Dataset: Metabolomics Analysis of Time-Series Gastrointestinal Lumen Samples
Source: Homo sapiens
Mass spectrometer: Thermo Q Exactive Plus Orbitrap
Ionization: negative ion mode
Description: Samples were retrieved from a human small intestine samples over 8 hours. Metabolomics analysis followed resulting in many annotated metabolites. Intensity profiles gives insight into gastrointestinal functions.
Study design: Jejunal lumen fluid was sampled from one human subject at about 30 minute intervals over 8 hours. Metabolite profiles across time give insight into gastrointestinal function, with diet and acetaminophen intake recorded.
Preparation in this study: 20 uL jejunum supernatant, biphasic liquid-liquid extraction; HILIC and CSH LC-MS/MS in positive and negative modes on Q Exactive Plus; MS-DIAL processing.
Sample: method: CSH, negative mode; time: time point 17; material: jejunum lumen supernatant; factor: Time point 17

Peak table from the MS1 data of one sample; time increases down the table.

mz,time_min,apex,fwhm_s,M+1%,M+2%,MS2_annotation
604.360,1.26,1.1e6,3,34,5,
212.020,1.26,9.3e5,3,-,-,
464.276,1.27,6.6e6,4,26,4,
154.946,1.27,3.0e6,6,-,-,
554.344,1.29,1.5e6,4,29,8,
154.946,1.32,2.9e6,6,-,-,
383.219,1.37,1.2e6,3,20,-,
475.180,1.38,1.0e6,3,28,22,
299.200,1.38,1.1e7,3,20,-,
489.275,1.38,1.8e6,5,35,8,
397.203,1.38,9.5e5,3,16,81,
301.216,1.39,7.0e7,3,22,2,
239.200,1.39,9.6e5,4,16,-,
205.158,1.40,2.1e6,3,17,-,
212.130,1.41,1.3e6,14,-,-,
540.328,1.42,6.2e6,3,26,8,
1049.675,1.42,1.9e6,3,53,22,
554.344,1.42,1.0e8,3,30,5,
480.307,1.42,3.0e6,3,31,5,
138.586,1.42,1.1e6,3,-,-,
537.329,1.42,1.0e6,3,41,-,
452.276,1.43,5.1e6,3,23,4,LPE 16:0; C21H44NO7P [M-H]-
580.360,1.45,3.2e6,4,33,6,
212.016,1.45,1.3e6,6,-,-,
277.216,1.47,3.2e7,6,20,2,
154.946,1.50,2.9e6,6,-,-,
227.200,1.51,1.6e8,3,16,1,
309.203,1.51,3.3e6,3,21,-,
323.188,1.51,2.0e6,3,11,93,
208.933,1.51,1.4e6,6,-,-,
172.956,1.55,4.2e6,21,-,-,C7H3Cl2O-
154.946,1.55,2.8e6,3,-,-,
313.216,1.56,4.7e6,4,25,3,
580.360,1.57,1.1e7,4,32,7,
478.292,1.59,2.8e6,4,25,-,LPE 18:1; C23H46NO7P [M-H]-
327.231,1.60,1.2e8,3,25,3,C22H31O2-
363.208,1.60,2.5e6,3,18,28,
409.234,1.60,2.3e6,4,23,-,
501.196,1.60,1.5e6,4,33,-,
423.219,1.60,1.4e6,4,32,109,
283.242,1.60,1.3e6,3,28,-,
154.946,1.61,2.0e6,2,-,-,
212.019,1.61,1.3e6,4,-,-,
154.946,1.64,2.6e6,2,-,-,
313.216,1.67,4.4e6,3,23,3,
337.214,1.67,1.4e6,4,21,38,
361.258,1.67,6.6e6,4,22,3,
253.216,1.68,3.2e7,5,18,1,
141.015,1.71,4.2e6,15,-,-,
232.923,1.73,1.3e6,11,-,-,
154.946,1.75,2.9e6,4,-,-,
212.016,1.77,1.4e6,13,10,-,
568.360,1.78,6.6e6,3,32,7,
241.216,1.79,6.4e6,4,16,-,
477.196,1.79,2.4e6,5,31,23,
361.258,1.79,1.4e6,3,15,-,
361.190,1.79,1.1e6,4,-,-,
635.505,1.79,1.1e6,4,53,-,
401.215,1.79,5.0e6,4,27,41,
399.219,1.79,3.9e6,4,23,-,
607.471,1.80,6.4e6,3,39,10,C40H63O4-
371.219,1.80,9.7e5,4,25,-,C21H32NaO4-
303.231,1.81,3.9e8,4,22,2,C20H31O2-
385.234,1.81,5.2e6,4,24,-,
629.453,1.81,2.7e6,3,49,-,C40H62NaO4-
339.208,1.81,2.1e6,4,23,36,
212.132,1.81,1.4e6,12,-,-,
212.128,1.81,1.3e6,2,-,-,
232.923,1.86,1.2e6,5,-,-,
154.946,1.87,2.4e6,4,-,-,
208.933,1.88,1.1e6,6,-,-,
323.219,1.89,9.7e5,3,22,-,
241.216,1.90,4.0e7,3,17,1,
337.190,1.92,1.0e6,5,-,-,
279.232,1.93,6.8e8,3,20,2,
559.471,1.93,1.7e7,3,41,8,
361.235,1.93,1.1e7,4,22,4,
375.219,1.93,8.8e6,4,21,91,
581.453,1.93,5.9e6,3,37,7,C36H62NaO4-
301.216,1.93,1.9e6,4,23,-,
611.505,1.93,1.5e6,4,43,-,
379.210,1.94,2.4e6,4,-,-,
347.219,1.94,1.5e6,4,-,-,
443.237,1.94,9.3e5,5,23,-,
453.196,1.94,1.4e6,5,-,-,
212.128,1.94,1.3e6,4,-,-,
212.016,1.96,1.3e6,5,-,-,
212.133,1.97,1.1e6,3,-,-,
329.247,2.00,1.2e7,3,25,3,
212.130,2.02,1.2e6,5,11,-,
212.019,2.02,1.1e6,4,-,-,
141.015,2.07,4.3e6,18,-,-,
375.274,2.07,1.1e6,3,23,-,
413.289,2.09,7.4e6,3,25,4,
389.245,2.09,3.1e6,3,23,32,
267.232,2.10,6.0e6,4,19,2,
437.289,2.12,9.9e5,3,25,-,
232.923,2.15,1.3e6,21,-,-,
172.956,2.17,4.1e6,23,-,-,C7H3Cl2O-
154.946,2.17,2.9e6,11,-,-,
212.064,2.17,2.1e6,2,-,-,
212.129,2.18,1.4e6,9,-,-,
331.266,2.18,9.6e5,9,20,-,
582.375,2.19,1.5e7,4,32,6,LPC 18:0; C26H54NO7P [M+CH3COO]-
568.360,2.19,1.2e6,4,30,-,
413.289,2.21,2.4e6,4,28,-,
212.016,2.21,1.4e6,10,-,-,
389.245,2.21,9.9e5,3,24,36,
305.247,2.23,5.8e7,4,22,2,C20H33O2-
480.308,2.23,5.6e6,4,27,4,
401.235,2.23,1.3e6,3,27,59,
256.235,2.23,1.3e6,4,-,-,
387.250,2.23,1.2e6,4,23,-,
141.015,2.28,4.7e6,20,-,-,
154.946,2.29,2.5e6,3,-,-,
258.250,2.33,3.7e7,3,17,-,
301.237,2.33,2.1e6,4,11,-,C17H33O4-
313.191,2.33,9.8e5,3,-,-,
429.196,2.33,9.3e5,6,-,-,
255.232,2.34,1.5e9,3,18,1,
511.471,2.34,4.5e7,2,32,8,C32H63O4-
337.235,2.34,2.2e7,4,17,1,
351.219,2.34,1.3e7,5,18,66,
533.453,2.34,1.2e7,3,38,8,C32H62NaO4-
323.219,2.34,2.5e6,4,14,-,
355.211,2.34,2.5e6,5,11,-,
587.505,2.34,2.2e6,5,28,-,
514.490,2.34,1.8e6,2,40,-,
615.456,2.34,1.3e6,2,29,-,
254.113,2.35,1.1e6,4,-,-,
256.357,2.35,1.0e6,5,-,-,
419.237,2.36,1.1e6,6,-,-,
305.247,2.37,5.9e6,3,25,-,
212.132,2.39,1.2e6,2,-,-,
208.933,2.41,1.2e6,9,-,-,
267.232,2.42,2.3e6,4,19,-,
154.946,2.44,2.6e6,4,-,-,
172.956,2.45,3.7e6,10,-,-,C7H3Cl2O-
232.923,2.46,1.3e6,9,-,-,
154.946,2.48,2.4e6,2,-,-,
389.289,2.52,4.0e7,3,23,-,
365.245,2.52,9.4e6,3,20,46,
375.274,2.52,4.2e6,3,22,9,
154.946,2.52,1.9e6,2,-,-,
379.230,2.55,8.1e6,5,24,-,
611.523,2.55,7.0e6,2,43,-,
331.263,2.55,4.1e6,3,23,-,
212.015,2.55,1.3e6,5,-,-,
614.524,2.55,1.2e6,3,-,-,
445.253,2.55,1.0e6,6,-,-,
281.247,2.57,1.2e9,3,20,2,
563.502,2.57,4.7e7,2,39,9,C36H67O4-
363.250,2.57,1.7e7,4,26,4,
377.235,2.57,1.3e7,4,22,-,
585.484,2.57,1.3e7,3,42,10,C36H66NaO4-
613.521,2.57,2.3e6,4,-,-,
349.235,2.57,2.2e6,4,-,-,C19H34NaO4-
327.253,2.57,1.8e6,4,-,-,
667.487,2.57,1.1e6,3,-,-,
381.226,2.57,2.3e6,5,31,-,
339.206,2.57,1.0e6,5,-,-,
317.224,2.57,9.9e5,3,-,-,
466.297,2.58,9.3e5,5,-,-,
282.550,2.59,1.0e6,3,-,-,
279.954,2.59,1.0e6,2,-,-,
212.018,2.60,1.5e6,8,-,-,
455.212,2.61,1.1e6,7,22,-,
154.946,2.62,2.4e6,3,-,-,
389.289,2.66,6.3e6,3,25,-,
365.245,2.66,1.2e6,3,19,-,
282.251,2.67,3.0e7,4,11,1,
377.235,2.67,4.4e6,4,24,65,
281.262,2.67,9.8e5,3,-,-,
281.159,2.67,9.8e5,2,20,-,
281.229,2.68,1.1e6,4,-,-,
637.539,2.70,3.7e6,2,44,11,
415.305,2.71,5.2e7,3,26,4,
391.261,2.71,1.6e7,3,23,31,
401.289,2.71,7.1e6,3,23,4,
212.129,2.71,1.4e6,12,-,-,
269.248,2.73,1.9e7,5,19,2,
303.232,2.73,1.3e6,4,18,-,
141.015,2.76,4.7e6,17,-,-,
465.302,2.77,1.3e7,3,33,3,
307.263,2.80,2.5e6,3,21,-,
591.388,2.81,2.7e6,3,39,8,
391.261,2.83,5.5e6,4,24,30,
415.305,2.84,1.7e7,3,26,4,
351.250,2.84,1.9e6,3,22,-,
401.289,2.84,1.8e6,3,23,-,
269.248,2.85,5.7e7,3,18,2,
365.235,2.85,1.9e6,3,20,53,
403.305,2.85,1.5e6,4,24,-,
212.017,2.85,1.3e6,10,10,-,
212.127,2.85,9.4e5,3,-,-,
212.019,2.87,1.2e6,5,12,-,
172.956,2.88,3.4e6,27,-,-,C7H3Cl2O-
212.132,2.88,1.2e6,7,-,-,
154.946,2.90,2.4e6,17,-,-,
208.933,2.93,1.2e6,19,-,-,
